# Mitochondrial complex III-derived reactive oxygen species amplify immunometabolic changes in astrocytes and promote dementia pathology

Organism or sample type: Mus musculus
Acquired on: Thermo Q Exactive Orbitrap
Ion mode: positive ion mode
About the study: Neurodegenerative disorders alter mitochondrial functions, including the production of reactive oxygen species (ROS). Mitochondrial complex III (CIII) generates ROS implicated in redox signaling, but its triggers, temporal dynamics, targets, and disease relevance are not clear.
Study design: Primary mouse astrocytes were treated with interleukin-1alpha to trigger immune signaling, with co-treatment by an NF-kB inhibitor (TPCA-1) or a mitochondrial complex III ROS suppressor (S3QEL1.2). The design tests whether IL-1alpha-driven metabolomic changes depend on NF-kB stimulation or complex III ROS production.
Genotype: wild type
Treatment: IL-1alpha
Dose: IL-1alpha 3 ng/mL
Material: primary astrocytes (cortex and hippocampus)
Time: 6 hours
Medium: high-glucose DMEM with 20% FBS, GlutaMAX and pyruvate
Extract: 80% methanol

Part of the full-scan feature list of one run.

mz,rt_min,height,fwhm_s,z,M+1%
85.076,0.31,1.8e5,5,-,-
83.059,1.31,9.1e4,10,-,-
128.953,1.58,1.2e5,86,-,-
569.363,1.69,3.0e5,6,1,36
569.384,1.69,9.0e4,5,-,-
862.557,1.69,8.3e4,11,1,58
387.289,1.69,6.7e4,9,-,-
385.273,1.69,5.2e4,6,-,-
576.465,1.71,2.5e5,8,1,39
361.273,1.71,1.3e5,11,-,-
864.573,1.71,9.1e4,12,1,60
695.357,1.71,8.5e4,8,-,-
592.460,1.71,7.7e4,6,-,-
886.556,1.71,7.0e4,11,-,-
674.461,1.71,7.0e4,6,-,-
758.220,1.71,6.8e4,12,-,-
934.639,1.71,6.3e4,6,1,70
339.289,1.71,6.0e4,13,-,-
362.276,1.71,5.3e4,9,-,-
884.542,1.71,5.1e4,7,-,-
605.455,1.71,4.0e4,8,-,-
535.411,1.71,4.0e4,8,-,-
170.129,1.71,3.8e4,11,-,-
227.195,1.71,3.8e4,7,-,-
132.055,1.71,3.2e4,5,-,-
73.716,1.71,3.1e4,5,-,-
654.331,1.73,3.6e5,10,1,34
90.065,1.73,2.5e5,5,-,-
660.555,1.73,2.3e5,10,1,42
475.297,1.73,1.5e5,11,1,39
663.574,1.73,1.4e5,13,-,-
556.173,1.73,1.0e5,6,-,-
637.304,1.73,7.0e4,6,-,-
802.533,1.73,5.6e4,16,-,-
133.063,1.73,5.5e4,11,-,-
772.524,1.73,5.4e4,5,-,-
603.429,1.73,5.4e4,5,-,-
924.269,1.73,5.3e4,5,-,-
688.586,1.73,5.3e4,6,-,-
87.174,1.73,4.7e4,11,-,-
736.542,1.73,4.4e4,8,-,-
492.323,1.75,3.6e5,12,1,45
856.582,1.75,3.5e5,13,1,62
79.029,1.75,2.5e5,107,-,-
279.159,1.75,2.0e5,11,-,-
555.176,1.75,1.4e5,12,-,-
480.156,1.75,1.4e5,13,-,-
463.130,1.75,1.2e5,14,-,-
684.202,1.75,1.1e5,8,1,37
604.496,1.75,9.7e4,13,-,-
777.232,1.75,9.1e4,11,-,-
851.250,1.75,9.0e4,7,1,84
547.402,1.75,8.4e4,7,-,-
860.541,1.75,8.4e4,10,-,-
464.373,1.75,7.8e4,10,-,-
762.503,1.75,7.5e4,6,-,-
436.342,1.75,7.1e4,6,-,-
167.033,1.75,7.1e4,7,-,-
297.082,1.75,5.7e4,8,-,-
517.391,1.75,5.5e4,8,-,-
83.392,1.75,4.7e4,5,-,-
728.521,1.77,4.0e5,13,1,46
449.337,1.77,2.8e5,12,1,36
628.193,1.77,2.7e5,11,1,50
89.953,1.77,2.7e5,11,-,-
822.598,1.77,2.6e5,11,1,54
820.618,1.77,2.6e5,11,1,48
854.567,1.77,2.4e5,10,1,57
818.603,1.77,2.2e5,13,1,67
534.406,1.77,2.1e5,11,-,-
790.571,1.77,2.1e5,11,1,60
89.840,1.77,2.0e5,11,-,-
702.212,1.77,1.7e5,11,1,67
90.177,1.77,1.6e5,12,-,-
702.538,1.77,1.5e5,12,1,39
413.265,1.77,1.4e5,10,-,-
371.101,1.77,1.3e5,13,-,-
816.588,1.77,1.1e5,8,-,-
614.483,1.77,1.1e5,13,1,27
738.542,1.77,9.4e4,11,-,-
690.505,1.77,8.2e4,11,-,-
778.229,1.77,7.8e4,8,-,-
84.057,1.77,6.8e4,70,-,-
89.616,1.77,6.0e4,14,-,-
688.520,1.77,6.0e4,8,-,-
78.502,1.77,5.8e4,8,-,-
157.667,1.77,4.5e4,6,-,-
753.524,1.77,4.2e4,12,-,-
157.664,1.77,3.7e4,7,-,-
81.393,1.79,4.1e5,12,-,-
778.572,1.79,3.5e5,13,1,64
662.571,1.79,2.9e5,12,-,-
90.065,1.79,2.9e5,8,-,-
742.535,1.79,2.7e5,12,1,36
778.536,1.79,2.6e5,11,1,52
860.613,1.79,2.5e5,12,1,50
902.574,1.79,2.4e5,14,1,51
482.404,1.79,2.3e5,11,1,29
87.062,1.79,2.2e5,12,-,-
438.378,1.79,2.0e5,12,-,-
399.250,1.79,1.9e5,13,-,-
86.949,1.79,1.9e5,12,-,-
84.284,1.79,1.8e5,12,-,-
89.617,1.79,1.8e5,11,-,-
716.557,1.79,1.8e5,13,1,49
820.582,1.79,1.7e5,12,1,74
824.613,1.79,1.7e5,10,1,35
862.628,1.79,1.6e5,11,1,52
570.457,1.79,1.6e5,12,-,-
822.634,1.79,1.6e5,6,1,41
882.598,1.79,1.5e5,10,1,65
81.392,1.79,1.5e5,13,-,-
87.399,1.79,1.5e5,11,-,-
716.521,1.79,1.4e5,13,1,50
884.613,1.79,1.3e5,12,1,66
764.557,1.79,1.2e5,11,-,-
828.549,1.79,1.2e5,10,-,-
740.556,1.79,1.0e5,13,1,69
468.389,1.79,9.7e4,13,-,-
89.951,1.79,9.6e4,11,-,-
350.326,1.79,9.5e4,14,-,-
89.729,1.79,9.2e4,7,-,-
84.731,1.79,8.8e4,6,-,-
880.583,1.79,8.5e4,10,1,84
87.061,1.79,8.5e4,12,-,-
888.568,1.79,8.5e4,19,-,-
86.727,1.79,8.2e4,10,-,-
92.732,1.79,8.1e4,8,-,-
625.518,1.79,8.1e4,16,-,-
84.283,1.79,8.0e4,10,-,-
759.222,1.79,7.5e4,11,-,-
496.420,1.79,7.0e4,11,-,-
90.175,1.79,5.4e4,11,-,-
87.397,1.79,5.4e4,12,-,-
223.063,1.79,3.9e4,13,-,-
644.493,1.79,3.9e4,10,-,-
82.951,1.79,3.8e4,8,-,-
87.622,1.79,3.5e4,7,-,-
192.864,1.79,3.4e4,7,-,-
196.008,1.79,3.4e4,6,-,-
772.583,1.81,4.1e5,12,1,46
718.573,1.81,3.7e5,10,1,38
746.604,1.81,3.5e5,13,1,54
84.619,1.81,3.5e5,13,-,-
84.506,1.81,3.0e5,11,-,-
780.587,1.81,2.7e5,11,-,-
744.588,1.81,2.7e5,13,1,45
554.175,1.81,2.6e5,12,-,-
627.534,1.81,2.5e5,13,1,41
526.431,1.81,1.9e5,13,-,-
81.505,1.81,1.7e5,12,-,-
728.557,1.81,1.4e5,13,1,38
841.577,1.81,1.4e5,16,1,55
84.618,1.81,1.3e5,13,-,-
776.231,1.81,1.3e5,11,-,-
738.505,1.81,1.2e5,8,-,-
818.566,1.81,1.2e5,10,1,53
424.363,1.81,1.2e5,12,-,-
692.521,1.81,1.1e5,13,-,-
702.505,1.81,1.1e5,11,1,48
866.635,1.81,9.8e4,14,-,-
694.536,1.81,9.7e4,5,-,-
498.399,1.81,9.1e4,5,-,-
885.545,1.81,9.1e4,12,-,-
850.249,1.81,9.1e4,12,-,-
886.627,1.81,8.9e4,11,-,-
658.509,1.81,8.5e4,14,-,-
800.613,1.81,8.3e4,8,-,-
81.729,1.81,7.8e4,12,-,-
81.169,1.81,7.7e4,6,-,-
772.618,1.81,7.5e4,16,-,-
87.510,1.81,6.9e4,8,-,-
586.452,1.81,6.7e4,6,-,-
445.119,1.81,6.5e4,8,-,-
81.504,1.81,6.0e4,14,-,-
92.956,1.81,6.0e4,10,-,-
600.468,1.81,5.8e4,13,-,-
811.531,1.81,4.9e4,10,-,-
481.157,1.81,3.8e4,8,-,-
226.180,1.81,3.7e4,8,-,-
186.592,1.81,3.5e4,7,-,-
774.598,1.83,4.1e5,14,1,58
838.558,1.83,3.7e5,16,1,59
81.617,1.83,1.9e5,14,-,-
184.073,1.83,1.7e5,13,-,-
678.506,1.83,1.6e5,14,-,-
811.666,1.83,1.4e5,13,-,-
512.415,1.83,1.0e5,12,-,-
556.441,1.83,9.1e4,10,-,-
380.336,1.83,8.3e4,10,-,-
329.153,1.83,6.1e4,12,-,-
81.616,1.83,5.7e4,16,-,-
85.393,1.83,5.2e4,16,-,-
797.622,1.85,1.2e5,13,-,-
887.562,1.85,1.1e5,18,-,-
404.219,1.85,1.1e5,18,-,-
757.620,1.85,8.9e4,8,-,-
717.589,1.85,8.9e4,13,-,-
752.518,1.85,7.5e4,17,-,-
464.131,1.85,7.0e4,11,-,-
